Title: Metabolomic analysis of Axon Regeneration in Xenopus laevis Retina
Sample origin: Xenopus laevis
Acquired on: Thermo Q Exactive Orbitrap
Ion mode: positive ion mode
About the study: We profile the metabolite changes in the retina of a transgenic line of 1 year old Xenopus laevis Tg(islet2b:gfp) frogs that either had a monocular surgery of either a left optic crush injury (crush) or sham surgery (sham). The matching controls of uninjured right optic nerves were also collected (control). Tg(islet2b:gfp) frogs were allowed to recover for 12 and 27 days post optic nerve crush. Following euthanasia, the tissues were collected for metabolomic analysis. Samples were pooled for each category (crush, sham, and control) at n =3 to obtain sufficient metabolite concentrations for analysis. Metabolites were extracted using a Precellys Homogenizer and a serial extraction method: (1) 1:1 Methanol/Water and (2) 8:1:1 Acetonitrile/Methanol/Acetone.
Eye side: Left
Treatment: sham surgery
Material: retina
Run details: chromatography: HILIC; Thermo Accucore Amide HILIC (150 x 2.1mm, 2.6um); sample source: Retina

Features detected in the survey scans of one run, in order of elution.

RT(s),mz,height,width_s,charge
178,334.2857,3.6e5,4,-
178,296.2422,3.6e5,4,-
178,229.1692,3.6e5,3,-
178,250.2006,3.6e5,4,-
178,252.1433,3.6e5,4,-
178,314.3405,3.5e5,4,-
178,272.2937,3.5e5,3,-
178,608.3830,3.5e5,3,-
178,220.0896,3.5e5,4,-
178,764.5192,3.5e5,4,-
178,271.1795,3.4e5,4,-
178,203.1537,3.4e5,5,-
178,207.1850,3.4e5,4,-
178,190.1585,3.4e5,4,-
178,553.3116,3.3e5,4,-
178,254.1894,3.3e5,4,-
178,239.1481,3.3e5,4,-
178,91.0544,3.2e5,4,-
178,116.1070,3.2e5,4,-
178,277.1132,3.1e5,4,-
178,796.5383,3.1e5,4,-
178,421.3158,3.1e5,4,-
178,652.4088,3.1e5,4,-
178,365.1560,3.1e5,4,-
178,481.2603,3.0e5,4,-
178,434.2652,3.0e5,7,-
178,181.1693,3.0e5,4,-
178,641.3641,3.0e5,3,-
178,356.2782,3.0e5,3,-
178,197.2007,2.9e5,4,-
178,376.3560,2.9e5,5,-
178,111.0553,2.9e5,6,-
178,225.1954,2.8e5,4,-
178,462.3482,2.8e5,4,-
178,195.1850,2.7e5,4,-
178,254.1530,2.7e5,4,-
178,372.2580,2.7e5,3,-
178,101.1075,2.7e5,4,-
178,742.4474,2.7e5,3,-
178,236.2001,2.7e5,4,-
178,631.2985,2.7e5,5,-
178,437.2341,2.6e5,5,-
178,244.2627,2.6e5,7,-
178,354.4080,2.6e5,6,-
178,581.3638,2.6e5,3,-
178,97.0399,2.5e5,4,-
178,340.3927,2.5e5,4,-
178,416.2839,2.4e5,5,-
178,242.1167,2.4e5,4,-
178,326.2525,2.4e5,3,-
178,193.1694,2.3e5,3,-
178,394.3515,2.3e5,4,-
178,240.1739,2.3e5,3,-
178,340.2569,2.3e5,4,-
178,269.1721,2.2e5,5,-
178,393.2846,2.2e5,4,-
178,371.0910,2.2e5,4,-
178,248.2001,2.2e5,6,-
178,497.2339,2.1e5,4,-
178,541.2600,2.1e5,3,-
178,536.3634,2.1e5,3,-
178,400.3043,2.1e5,4,-
178,430.3876,2.1e5,8,-
178,302.1098,2.0e5,8,-
178,793.5539,1.9e5,6,-
178,158.1535,1.9e5,5,-
178,176.1429,1.8e5,4,-
178,215.1537,1.8e5,3,-
178,378.2413,1.8e5,3,-
178,864.5501,1.8e5,4,-
178,330.3142,1.8e5,4,-
178,625.3896,1.7e5,5,-
178,155.1441,1.7e5,6,-
178,362.2463,1.7e5,3,-
178,91.0536,1.7e5,6,-
178,257.1639,1.7e5,5,-
178,368.3510,1.7e5,5,-
178,696.4346,1.7e5,4,-
178,310.2213,1.6e5,5,-
178,264.2312,1.6e5,4,-
178,252.1738,1.6e5,6,-
178,200.2366,1.6e5,6,-
178,119.1178,1.6e5,4,-
178,87.7096,1.6e5,8,-
178,334.2727,1.5e5,4,-
178,148.0964,1.5e5,3,-
178,84.0578,1.4e5,7,-
178,474.2901,1.4e5,5,-
178,224.1427,1.4e5,4,-
178,786.4739,1.4e5,6,-
189,137.0454,2.0e6,4,-
190,182.1032,1.4e6,7,-
190,86.0968,1.2e6,4,-
191,155.1538,1.0e6,5,-
193,113.1073,2.1e6,4,1
193,318.2911,2.0e6,4,1
193,233.2005,1.8e6,4,1
193,79.9901,1.8e6,4,-
193,282.3146,1.6e6,4,1
193,243.1484,1.6e6,4,1
